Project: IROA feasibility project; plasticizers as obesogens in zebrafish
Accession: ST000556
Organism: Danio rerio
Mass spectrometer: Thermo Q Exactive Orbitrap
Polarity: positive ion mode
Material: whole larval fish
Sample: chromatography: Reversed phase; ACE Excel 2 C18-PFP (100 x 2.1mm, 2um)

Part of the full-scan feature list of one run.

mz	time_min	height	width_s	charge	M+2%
90.507	9.10	6.5e4	1	-	-
90.549	9.11	9.0e4	7	-	-
90.506	9.11	5.7e4	1	-	-
363.236	9.11	4.9e4	2	-	-
399.199	9.12	6.2e4	3	-	-
89.507	9.14	1.9e5	2	-	-
277.104	9.14	9.1e4	6	1	-
99.014	9.14	7.8e4	19	-	-
248.111	9.14	7.3e4	3	-	-
272.148	9.14	4.8e4	6	-	-
255.121	9.14	4.7e4	9	-	-
236.110	9.15	8.9e4	2	1	-
73.532	9.15	6.7e4	15	-	-
256.129	9.15	1.5e5	3	-	-
202.122	9.15	1.3e5	4	1	-
102.061	9.15	9.0e4	8	-	-
162.055	9.15	5.8e4	2	-	-
329.156	9.16	3.6e5	2	1	-
244.128	9.16	2.0e5	2	-	-
83.517	9.16	7.7e4	6	-	-
113.059	9.16	6.8e4	4	-	-
82.022	9.16	1.9e5	7	-	-
94.546	9.16	9.3e4	89	-	-
89.507	9.17	1.8e5	2	-	-
131.533	9.17	6.0e4	1	-	-
387.198	9.18	1.1e5	3	1	-
269.136	9.18	9.4e4	9	1	-
291.120	9.18	5.1e4	5	-	-
177.127	9.20	1.9e5	3	1	-
345.152	9.20	7.7e4	3	-	-
89.507	9.20	1.8e5	1	-	-
102.062	9.20	8.6e4	3	-	-
227.128	9.20	5.8e4	4	1	-
177.148	9.20	5.8e4	3	-	-
199.130	9.21	8.8e4	3	-	-
83.037	9.21	6.0e4	23	-	-
89.507	9.22	1.7e5	2	-	-
109.022	9.22	1.2e5	141	-	-
102.006	9.22	9.6e4	7	-	-
277.141	9.23	5.8e4	3	-	-
139.111	9.23	4.6e4	6	-	-
219.137	9.23	7.0e4	3	1	-
143.551	9.24	2.9e5	2	-	-
125.096	9.24	2.9e5	2	1	-
99.014	9.24	7.8e4	5	-	-
211.094	9.24	7.6e4	2	-	-
134.546	9.24	6.9e4	2	-	-
143.106	9.24	9.3e4	3	-	-
153.091	9.24	7.3e4	4	-	-
268.085	9.24	7.2e4	2	-	-
175.573	9.24	5.5e4	2	-	-
293.076	9.24	5.2e4	2	-	-
339.140	9.24	4.8e4	5	-	-
251.184	9.24	4.7e4	2	-	-
90.550	9.25	6.9e4	2	-	-
82.022	9.26	1.8e5	3	-	-
90.507	9.27	6.6e4	6	-	-
83.517	9.27	8.3e4	4	-	-
91.024	9.28	1.8e5	141	-	-
82.022	9.29	2.0e5	2	-	-
109.101	9.30	1.3e5	2	-	-
155.106	9.30	1.1e5	3	-	-
127.112	9.30	1.0e5	3	1	-
195.099	9.30	9.3e4	2	-	-
173.117	9.30	6.2e4	3	-	-
302.194	9.30	4.9e4	3	-	-
279.120	9.30	2.3e5	4	1	-
274.164	9.30	1.2e5	3	1	-
147.062	9.30	5.4e4	3	-	-
257.136	9.31	6.0e4	4	-	-
111.522	9.31	6.9e4	198	-	-
89.507	9.32	1.9e5	2	-	-
73.532	9.32	6.8e4	6	-	-
295.095	9.32	5.2e4	4	1	-
83.517	9.33	7.7e4	4	-	-
89.507	9.35	1.9e5	2	-	-
205.059	9.35	6.9e4	2	-	-
90.548	9.36	8.9e4	11	-	-
236.185	9.36	3.4e5	3	1	-
222.170	9.36	9.1e4	4	-	-
267.120	9.36	8.7e4	5	-	-
139.075	9.36	6.6e4	3	-	-
73.065	9.37	2.1e5	4	1	-
156.067	9.37	9.9e4	4	-	-
144.559	9.37	1.2e5	3	-	-
119.013	9.37	5.4e4	179	-	-
201.112	9.38	9.1e4	4	1	-
135.554	9.38	5.0e4	6	-	-
82.022	9.39	1.9e5	7	-	-
73.532	9.39	6.7e4	2	-	-
83.517	9.39	8.3e4	2	-	-
89.507	9.41	1.8e5	3	-	-
246.169	9.41	4.8e4	2	-	-
251.162	9.42	1.5e5	2	1	-
251.124	9.42	1.5e5	3	1	-
211.169	9.42	6.3e4	2	-	-
220.116	9.43	5.9e4	2	-	-
73.532	9.44	7.8e4	5	-	-
195.137	9.44	5.0e4	4	-	-
228.133	9.45	1.2e5	2	-	-
130.522	9.45	5.9e4	89	-	-
262.165	9.45	6.8e4	3	-	-
267.120	9.45	2.2e5	3	1	-
127.075	9.45	6.8e4	3	-	-
290.195	9.46	4.6e4	3	-	-
83.037	9.46	5.7e4	5	-	-
111.537	9.47	1.1e5	187	-	-
389.251	9.47	6.9e4	5	1	-
249.109	9.47	4.7e4	6	-	-
90.503	9.47	8.6e4	7	-	-
367.269	9.47	6.7e4	5	-	-
216.159	9.48	1.6e5	2	1	-
198.149	9.48	1.1e5	2	1	-
83.517	9.48	8.3e4	9	-	-
183.101	9.48	5.3e4	15	-	-
345.226	9.48	9.3e4	2	1	-
384.295	9.48	8.8e4	5	-	-
239.125	9.49	2.1e5	5	1	-
103.031	9.50	1.4e5	174	-	-
184.115	9.51	9.1e4	5	-	-
89.507	9.52	1.8e5	7	-	-
90.504	9.52	8.6e4	6	-	-
327.217	9.53	5.8e4	3	-	-
129.091	9.53	5.3e4	3	-	-
83.037	9.54	4.7e4	4	-	-
90.549	9.55	8.9e4	7	-	-
73.532	9.55	6.3e4	6	-	-
214.122	9.55	5.2e4	3	-	-
99.014	9.58	7.2e4	15	-	-
130.159	9.59	4.9e4	3	-	-
82.022	9.60	1.9e5	5	-	-
89.507	9.60	1.9e5	6	-	-
90.507	9.60	6.8e4	9	-	-
227.128	9.60	6.7e4	3	-	-
73.532	9.60	6.4e4	2	-	-
131.533	9.60	5.0e4	4	-	-
240.193	9.61	7.7e4	2	-	-
174.185	9.61	1.2e5	2	-	-
311.088	9.61	1.2e5	2	1	-
193.973	9.61	5.4e4	88	-	-
184.123	9.61	5.1e4	39	-	-
349.114	9.62	5.5e4	2	-	-
305.123	9.62	1.9e5	2	1	-
83.037	9.62	5.3e4	12	-	-
169.086	9.63	1.0e5	4	1	-
83.517	9.63	7.4e4	6	-	-
281.135	9.63	5.2e4	4	-	-
90.504	9.63	8.4e4	27	-	-
161.096	9.66	1.2e5	3	1	-
73.532	9.67	7.8e4	2	-	-
90.549	9.68	8.5e4	11	-	-
89.507	9.68	1.8e5	7	-	-
147.062	9.68	1.2e5	16	-	-
135.554	9.68	5.0e4	13	-	-
82.022	9.68	1.9e5	8	-	-
251.088	9.68	5.9e4	2	-	-
229.107	9.68	5.7e4	2	-	-
246.133	9.69	6.5e4	2	-	-
125.096	9.70	6.1e4	12	-	-
295.150	9.71	2.0e5	3	1	-
143.106	9.71	6.5e4	5	-	-
155.106	9.71	1.3e5	21	-	-
73.532	9.71	7.2e4	3	-	-
214.122	9.71	5.8e4	3	-	-
255.156	9.71	1.4e5	4	1	-
297.166	9.71	4.8e4	5	-	-
233.175	9.72	1.9e5	4	1	-
176.107	9.72	6.2e4	3	-	-
109.042	9.73	6.1e4	88	-	-
325.161	9.73	1.2e5	3	1	-
253.141	9.73	6.7e4	3	-	-
337.162	9.73	5.3e4	5	1	-
155.090	9.74	5.5e4	2	-	-
337.126	9.74	5.2e4	3	1	-
89.507	9.76	2.1e5	2	-	-
131.533	9.76	6.2e4	2	-	-
369.189	9.77	1.1e5	4	1	-
149.059	9.78	1.3e5	2	1	-
135.080	9.78	9.9e4	2	-	-
89.507	9.78	1.8e5	5	-	-
211.097	9.78	1.4e5	2	1	-
90.550	9.78	5.3e4	2	-	-
73.532	9.79	6.7e4	5	-	-
102.532	9.81	2.2e5	197	-	-
82.022	9.81	1.8e5	3	-	-
197.117	9.82	5.7e4	4	-	-
295.151	9.82	1.3e5	2	1	-
129.091	9.82	8.9e4	3	-	-
157.122	9.83	8.6e4	3	-	-
215.127	9.83	5.6e4	4	-	-
73.532	9.84	6.6e4	3	-	-
82.022	9.84	2.0e5	2	-	-
95.044	9.84	1.1e5	125	-	-
109.101	9.84	8.9e4	18	-	-
173.117	9.85	8.4e4	5	1	-
83.517	9.85	8.1e4	10	-	-
99.014	9.85	6.6e4	5	-	-
112.018	9.86	3.1e5	393	-	-
139.111	9.86	7.4e4	4	-	-
83.037	9.86	6.8e4	10	-	-
